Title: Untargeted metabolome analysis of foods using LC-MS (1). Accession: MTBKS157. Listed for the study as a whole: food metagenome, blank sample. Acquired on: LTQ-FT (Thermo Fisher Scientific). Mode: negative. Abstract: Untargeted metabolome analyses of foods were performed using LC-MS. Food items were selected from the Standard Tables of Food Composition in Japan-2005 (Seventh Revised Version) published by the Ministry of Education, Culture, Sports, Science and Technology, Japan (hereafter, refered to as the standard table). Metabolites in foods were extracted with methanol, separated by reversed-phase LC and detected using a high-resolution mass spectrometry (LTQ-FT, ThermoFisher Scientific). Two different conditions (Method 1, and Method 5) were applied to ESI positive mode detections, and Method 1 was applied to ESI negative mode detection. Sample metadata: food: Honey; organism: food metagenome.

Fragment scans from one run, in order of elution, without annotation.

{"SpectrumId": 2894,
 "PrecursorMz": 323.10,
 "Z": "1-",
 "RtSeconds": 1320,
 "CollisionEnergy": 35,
 "mass_to_charge": [305.08, 277.17, 233.07, 221.04, 203.09, 178.93, 160.97, 143.02, 113.00, 100.92],
 "abundance": [52, 14, 89, 17, 8, 16, 100, 24, 44, 23]}

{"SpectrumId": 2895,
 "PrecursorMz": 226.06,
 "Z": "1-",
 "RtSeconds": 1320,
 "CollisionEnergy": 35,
 "mass_to_charge": [208.22, 204.59, 182.09, 180.07, 179.11, 142.22, 132.00, 109.18],
 "abundance": [4, 6, 15, 100, 14, 5, 2, 4]}

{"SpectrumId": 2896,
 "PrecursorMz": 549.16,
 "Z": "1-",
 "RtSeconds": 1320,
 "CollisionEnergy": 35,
 "mass_to_charge": [504.81, 504.21, 503.23, 370.23],
 "abundance": [3, 100, 16, 3]}

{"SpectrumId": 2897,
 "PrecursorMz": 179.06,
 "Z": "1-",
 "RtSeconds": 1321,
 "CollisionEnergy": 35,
 "mass_to_charge": [163.05, 161.98, 152.03, 144.08, 135.84, 128.92, 119.95, 113.94, 88.94, 70.95],
 "abundance": [37, 92, 90, 88, 100, 32, 45, 28, 59, 24]}

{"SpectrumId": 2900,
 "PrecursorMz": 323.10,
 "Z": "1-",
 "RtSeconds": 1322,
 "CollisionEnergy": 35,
 "mass_to_charge": [305.16, 277.11, 233.05, 221.02, 203.08, 178.97, 161.02, 142.93, 112.92, 100.93],
 "abundance": [48, 23, 88, 20, 15, 14, 100, 36, 30, 21]}

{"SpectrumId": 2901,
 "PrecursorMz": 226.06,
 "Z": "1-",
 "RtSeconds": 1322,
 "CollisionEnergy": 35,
 "mass_to_charge": [182.15, 179.95, 178.90, 136.05],
 "abundance": [9, 100, 17, 2]}

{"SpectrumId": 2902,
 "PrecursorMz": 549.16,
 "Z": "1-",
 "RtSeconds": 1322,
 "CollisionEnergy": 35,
 "mass_to_charge": [504.23],
 "abundance": [100]}

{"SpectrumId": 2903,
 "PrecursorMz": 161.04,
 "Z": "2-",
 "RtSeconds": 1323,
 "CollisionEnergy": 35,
 "mass_to_charge": [142.99, 130.92, 116.97, 114.89, 113.04, 101.02, 98.99, 96.92, 86.97, 72.98],
 "abundance": [100, 96, 22, 23, 49, 47, 24, 23, 34, 26]}

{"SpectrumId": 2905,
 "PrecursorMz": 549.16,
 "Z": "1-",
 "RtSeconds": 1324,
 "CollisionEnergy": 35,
 "mass_to_charge": [503.21],
 "abundance": [100]}

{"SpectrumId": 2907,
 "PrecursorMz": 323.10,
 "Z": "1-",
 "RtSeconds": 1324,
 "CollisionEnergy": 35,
 "mass_to_charge": [305.15, 277.11, 233.10, 221.09, 203.05, 179.01, 160.97, 142.88, 113.02, 100.97],
 "abundance": [54, 17, 85, 19, 14, 19, 100, 31, 33, 17]}

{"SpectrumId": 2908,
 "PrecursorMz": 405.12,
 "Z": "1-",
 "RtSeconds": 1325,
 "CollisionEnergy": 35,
 "mass_to_charge": [387.27, 385.13, 360.97, 359.07, 342.75, 315.03, 305.19, 279.12, 231.07, 225.12],
 "abundance": [6, 4, 35, 17, 11, 8, 9, 100, 6, 7]}

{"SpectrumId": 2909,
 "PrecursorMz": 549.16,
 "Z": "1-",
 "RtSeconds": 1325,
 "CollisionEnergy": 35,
 "mass_to_charge": [532.66, 504.32, 503.30, 460.21, 388.18],
 "abundance": [3, 100, 8, 2, 2]}

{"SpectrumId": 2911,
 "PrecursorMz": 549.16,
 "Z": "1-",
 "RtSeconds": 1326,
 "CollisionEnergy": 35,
 "mass_to_charge": [503.32],
 "abundance": [100]}

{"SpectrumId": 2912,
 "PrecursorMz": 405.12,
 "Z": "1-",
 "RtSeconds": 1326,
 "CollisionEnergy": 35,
 "mass_to_charge": [387.35, 361.24, 359.21, 315.10, 313.24, 300.03, 285.01, 279.08, 243.16, 225.02],
 "abundance": [15, 8, 27, 6, 6, 10, 6, 100, 26, 7]}

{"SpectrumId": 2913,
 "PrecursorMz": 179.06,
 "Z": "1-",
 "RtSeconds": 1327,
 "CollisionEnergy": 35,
 "mass_to_charge": [163.05, 162.08, 149.97, 144.08, 137.06, 136.02, 130.09, 114.07, 89.97, 89.11],
 "abundance": [60, 98, 8, 100, 14, 50, 16, 9, 21, 18]}

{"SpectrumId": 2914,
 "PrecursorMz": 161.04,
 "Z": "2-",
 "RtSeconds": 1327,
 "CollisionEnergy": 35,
 "mass_to_charge": [142.91, 133.10, 130.92, 125.09, 113.00, 100.91, 96.97, 88.90, 82.77, 72.66],
 "abundance": [100, 47, 96, 24, 96, 75, 20, 33, 20, 16]}

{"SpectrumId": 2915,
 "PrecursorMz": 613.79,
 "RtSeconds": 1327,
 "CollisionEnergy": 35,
 "mass_to_charge": [570.21, 569.56, 524.69, 504.81, 482.38, 451.36, 433.89, 433.08, 360.46, 255.26],
 "abundance": [35, 37, 55, 49, 36, 100, 66, 55, 36, 57]}

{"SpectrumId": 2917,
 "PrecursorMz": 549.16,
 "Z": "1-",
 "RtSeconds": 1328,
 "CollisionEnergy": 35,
 "mass_to_charge": [503.30],
 "abundance": [100]}

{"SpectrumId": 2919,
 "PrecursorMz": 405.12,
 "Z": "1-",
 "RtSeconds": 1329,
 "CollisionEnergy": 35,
 "mass_to_charge": [387.15, 359.17, 345.30, 315.18, 289.33, 285.04, 279.05, 267.16, 243.15, 225.14],
 "abundance": [15, 54, 7, 18, 11, 10, 100, 7, 13, 17]}

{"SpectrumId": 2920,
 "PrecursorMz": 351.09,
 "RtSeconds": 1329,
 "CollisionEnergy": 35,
 "mass_to_charge": [323.20, 305.12, 178.97, 143.02],
 "abundance": [6, 100, 3, 2]}

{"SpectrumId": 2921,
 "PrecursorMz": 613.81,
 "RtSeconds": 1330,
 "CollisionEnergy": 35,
 "mass_to_charge": [596.31, 594.94, 583.81, 568.92, 554.41, 527.14, 523.16, 391.92, 340.06, 191.14],
 "abundance": [89, 100, 44, 53, 73, 42, 42, 36, 38, 50]}

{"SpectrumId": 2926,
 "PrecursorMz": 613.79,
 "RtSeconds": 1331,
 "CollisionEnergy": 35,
 "mass_to_charge": [569.39, 545.25, 465.28, 452.26, 434.22, 433.47, 423.65, 372.16, 257.14, 243.04],
 "abundance": [68, 83, 76, 83, 84, 100, 46, 42, 68, 42]}

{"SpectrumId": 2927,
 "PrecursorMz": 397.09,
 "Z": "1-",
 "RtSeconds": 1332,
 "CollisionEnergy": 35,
 "mass_to_charge": [381.03, 371.11, 353.12, 325.21, 323.13, 309.15, 302.94, 290.88, 221.31, 218.98],
 "abundance": [18, 13, 100, 26, 77, 28, 10, 16, 7, 14]}

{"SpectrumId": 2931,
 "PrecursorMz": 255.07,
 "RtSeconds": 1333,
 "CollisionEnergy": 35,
 "mass_to_charge": [179.00, 161.04, 143.03, 119.02, 74.88],
 "abundance": [100, 4, 3, 2, 20]}

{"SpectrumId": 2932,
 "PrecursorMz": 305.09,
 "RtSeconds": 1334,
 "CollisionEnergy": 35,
 "mass_to_charge": [287.16, 259.12, 244.98, 215.02, 178.87, 160.99, 142.93, 124.94, 112.92, 100.94],
 "abundance": [77, 37, 32, 84, 41, 51, 100, 40, 61, 35]}

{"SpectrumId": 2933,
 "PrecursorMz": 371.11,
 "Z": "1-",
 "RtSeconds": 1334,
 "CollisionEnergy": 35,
 "mass_to_charge": [325.12, 324.13, 323.12, 191.15],
 "abundance": [100, 33, 17, 3]}

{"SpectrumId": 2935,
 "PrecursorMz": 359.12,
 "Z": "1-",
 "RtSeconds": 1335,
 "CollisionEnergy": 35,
 "mass_to_charge": [341.17, 323.21, 315.04, 313.18, 299.21, 269.17, 268.18, 222.95, 213.08, 178.93],
 "abundance": [65, 33, 65, 93, 17, 39, 19, 35, 44, 100]}

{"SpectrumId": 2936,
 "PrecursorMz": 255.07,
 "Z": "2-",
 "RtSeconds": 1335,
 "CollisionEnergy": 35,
 "mass_to_charge": [211.17, 179.01, 160.97, 143.01, 74.93],
 "abundance": [2, 100, 6, 4, 19]}

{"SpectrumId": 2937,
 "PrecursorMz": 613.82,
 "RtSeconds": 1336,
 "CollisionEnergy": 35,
 "mass_to_charge": [569.38, 559.39, 521.81, 451.28, 434.24, 433.06, 419.39, 272.14, 234.92, 224.25],
 "abundance": [60, 60, 73, 89, 72, 64, 76, 100, 72, 77]}

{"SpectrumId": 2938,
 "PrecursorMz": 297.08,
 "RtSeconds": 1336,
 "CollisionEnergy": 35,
 "mass_to_charge": [278.97, 253.16, 250.97, 233.03, 205.12, 202.85, 178.95, 177.06, 161.01, 118.97],
 "abundance": [14, 14, 63, 9, 11, 15, 100, 13, 7, 7]}

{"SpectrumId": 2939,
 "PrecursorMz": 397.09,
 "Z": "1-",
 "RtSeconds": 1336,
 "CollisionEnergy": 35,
 "mass_to_charge": [371.13, 355.29, 353.19, 325.27, 324.63, 323.19, 309.25, 253.06, 221.12, 219.06],
 "abundance": [8, 9, 100, 20, 7, 86, 11, 9, 8, 6]}

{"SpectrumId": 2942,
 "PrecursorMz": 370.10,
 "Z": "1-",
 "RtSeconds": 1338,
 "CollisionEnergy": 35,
 "mass_to_charge": [324.11, 323.14],
 "abundance": [100, 17]}

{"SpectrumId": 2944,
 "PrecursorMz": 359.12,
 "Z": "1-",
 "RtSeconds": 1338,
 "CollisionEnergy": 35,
 "mass_to_charge": [341.19, 339.10, 323.13, 315.24, 312.97, 295.93, 286.70, 223.11, 178.99, 161.05],
 "abundance": [38, 11, 21, 19, 37, 9, 17, 17, 100, 12]}

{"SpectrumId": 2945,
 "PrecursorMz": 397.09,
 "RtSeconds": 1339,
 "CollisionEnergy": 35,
 "mass_to_charge": [379.31, 369.08, 351.06, 323.20, 289.02, 235.11],
 "abundance": [3, 5, 66, 100, 2, 3]}

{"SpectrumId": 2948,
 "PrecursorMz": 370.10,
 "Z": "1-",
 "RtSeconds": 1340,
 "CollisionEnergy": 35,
 "mass_to_charge": [324.20, 323.29],
 "abundance": [100, 19]}

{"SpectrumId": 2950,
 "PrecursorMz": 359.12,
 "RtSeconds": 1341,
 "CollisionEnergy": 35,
 "mass_to_charge": [339.31, 314.99, 313.39, 285.27, 269.06, 259.20, 197.25, 179.05, 176.96, 109.29],
 "abundance": [15, 12, 27, 16, 18, 11, 5, 100, 8, 6]}

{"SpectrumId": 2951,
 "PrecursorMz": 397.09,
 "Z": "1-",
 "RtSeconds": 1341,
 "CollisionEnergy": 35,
 "mass_to_charge": [369.08, 366.23, 351.06, 323.15],
 "abundance": [4, 2, 60, 100]}

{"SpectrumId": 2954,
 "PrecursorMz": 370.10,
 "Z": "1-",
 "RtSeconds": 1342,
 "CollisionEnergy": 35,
 "mass_to_charge": [324.14, 323.22],
 "abundance": [100, 22]}

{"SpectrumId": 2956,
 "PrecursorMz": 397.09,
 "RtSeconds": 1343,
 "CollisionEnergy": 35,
 "mass_to_charge": [369.18, 366.45, 351.04, 323.11, 305.15],
 "abundance": [4, 4, 65, 100, 3]}

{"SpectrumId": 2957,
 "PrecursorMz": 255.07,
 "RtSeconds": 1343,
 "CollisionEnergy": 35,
 "mass_to_charge": [211.12, 178.95, 160.96, 143.07, 88.95, 74.92],
 "abundance": [3, 100, 4, 3, 2, 25]}

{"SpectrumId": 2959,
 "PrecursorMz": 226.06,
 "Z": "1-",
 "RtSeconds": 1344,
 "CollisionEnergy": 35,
 "mass_to_charge": [208.12, 195.95, 181.95, 180.08, 179.14, 161.03, 154.04, 124.93],
 "abundance": [2, 2, 4, 100, 18, 3, 3, 2]}

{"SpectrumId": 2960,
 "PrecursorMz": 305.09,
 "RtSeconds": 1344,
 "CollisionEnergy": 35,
 "mass_to_charge": [287.07, 277.21, 259.12, 245.05, 214.94, 179.09, 161.04, 142.89, 125.05, 112.88],
 "abundance": [100, 36, 36, 43, 95, 35, 55, 80, 42, 42]}

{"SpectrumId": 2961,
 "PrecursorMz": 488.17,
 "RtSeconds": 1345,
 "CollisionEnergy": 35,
 "mass_to_charge": [416.22, 398.20, 308.20, 290.16, 248.14, 246.18, 236.08, 185.97, 178.96, 164.05],
 "abundance": [7, 10, 100, 16, 8, 7, 25, 9, 6, 24]}

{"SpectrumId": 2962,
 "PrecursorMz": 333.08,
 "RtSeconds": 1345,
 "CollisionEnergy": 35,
 "mass_to_charge": [297.18, 287.00, 171.06, 161.06, 125.01],
 "abundance": [2, 100, 2, 4, 2]}

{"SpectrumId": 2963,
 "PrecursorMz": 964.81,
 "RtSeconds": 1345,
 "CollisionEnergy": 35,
 "mass_to_charge": [918.25, 904.62, 901.01, 803.47, 782.30, 516.99],
 "abundance": [91, 100, 36, 23, 64, 14]}

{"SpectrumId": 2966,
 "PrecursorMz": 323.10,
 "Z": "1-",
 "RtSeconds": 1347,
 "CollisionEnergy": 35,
 "mass_to_charge": [305.15, 277.06, 233.12, 221.04, 203.02, 178.98, 161.02, 143.00, 113.00, 100.92],
 "abundance": [51, 20, 72, 22, 22, 13, 100, 28, 32, 20]}

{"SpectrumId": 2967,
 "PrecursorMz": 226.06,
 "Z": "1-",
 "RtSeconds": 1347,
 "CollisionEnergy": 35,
 "mass_to_charge": [208.22, 182.09, 181.44, 180.03, 178.79, 128.26],
 "abundance": [3, 12, 4, 100, 17, 3]}

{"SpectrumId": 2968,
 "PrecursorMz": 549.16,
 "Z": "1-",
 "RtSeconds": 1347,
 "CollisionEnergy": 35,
 "mass_to_charge": [532.23, 504.28, 503.21, 460.14],
 "abundance": [2, 100, 11, 2]}

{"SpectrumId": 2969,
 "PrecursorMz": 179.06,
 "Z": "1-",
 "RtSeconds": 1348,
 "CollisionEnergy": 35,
 "mass_to_charge": [161.90, 143.99, 136.04, 119.91, 119.05, 109.84, 107.74, 101.95, 89.94, 88.84],
 "abundance": [100, 65, 78, 34, 39, 20, 21, 20, 48, 27]}

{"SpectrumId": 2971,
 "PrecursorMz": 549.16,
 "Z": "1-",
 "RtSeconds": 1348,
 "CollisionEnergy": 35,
 "mass_to_charge": [503.19, 387.47],
 "abundance": [100, 2]}

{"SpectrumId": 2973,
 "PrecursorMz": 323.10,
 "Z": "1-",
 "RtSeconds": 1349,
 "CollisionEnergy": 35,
 "mass_to_charge": [305.18, 277.12, 235.22, 232.99, 221.05, 178.93, 160.99, 142.97, 113.02, 100.91],
 "abundance": [49, 17, 8, 77, 17, 16, 100, 29, 30, 15]}

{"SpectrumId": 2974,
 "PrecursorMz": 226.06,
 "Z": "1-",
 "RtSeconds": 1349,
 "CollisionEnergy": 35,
 "mass_to_charge": [207.99, 182.06, 180.02, 179.06],
 "abundance": [3, 5, 100, 18]}

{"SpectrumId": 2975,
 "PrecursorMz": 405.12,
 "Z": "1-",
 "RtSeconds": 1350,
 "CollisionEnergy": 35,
 "mass_to_charge": [386.92, 369.43, 359.15, 315.18, 309.01, 305.21, 301.31, 283.98, 278.99, 225.08],
 "abundance": [15, 16, 61, 20, 18, 22, 24, 17, 100, 55]}

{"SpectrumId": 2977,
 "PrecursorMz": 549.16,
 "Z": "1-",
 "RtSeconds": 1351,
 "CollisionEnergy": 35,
 "mass_to_charge": [503.20],
 "abundance": [100]}

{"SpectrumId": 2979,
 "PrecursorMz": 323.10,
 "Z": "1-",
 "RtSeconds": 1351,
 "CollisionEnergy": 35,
 "mass_to_charge": [305.09, 277.12, 233.09, 221.09, 203.02, 179.01, 160.97, 143.03, 112.88, 100.89],
 "abundance": [37, 20, 76, 19, 12, 16, 100, 22, 37, 17]}

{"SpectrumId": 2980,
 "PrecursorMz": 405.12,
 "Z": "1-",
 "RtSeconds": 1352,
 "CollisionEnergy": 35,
 "mass_to_charge": [361.31, 359.20, 345.04, 315.16, 284.95, 279.12, 243.08, 225.22, 222.91, 180.97],
 "abundance": [24, 51, 24, 15, 14, 100, 26, 60, 16, 15]}

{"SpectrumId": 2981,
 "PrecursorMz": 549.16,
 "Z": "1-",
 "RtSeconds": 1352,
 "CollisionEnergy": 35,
 "mass_to_charge": [504.36, 503.30, 370.19],
 "abundance": [100, 8, 6]}

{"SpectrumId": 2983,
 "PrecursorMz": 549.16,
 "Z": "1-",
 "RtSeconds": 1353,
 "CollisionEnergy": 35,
 "mass_to_charge": [503.24],
 "abundance": [100]}

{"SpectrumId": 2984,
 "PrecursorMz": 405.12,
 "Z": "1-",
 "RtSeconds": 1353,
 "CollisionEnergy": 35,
 "mass_to_charge": [377.37, 361.16, 359.72, 359.05, 349.21, 320.15, 315.17, 279.06, 225.02, 223.18],
 "abundance": [18, 78, 30, 48, 18, 22, 51, 100, 61, 17]}

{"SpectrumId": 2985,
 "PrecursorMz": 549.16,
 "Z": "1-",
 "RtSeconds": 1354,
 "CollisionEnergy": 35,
 "mass_to_charge": [504.24, 503.40, 490.07, 460.21, 370.19],
 "abundance": [100, 11, 4, 2, 7]}
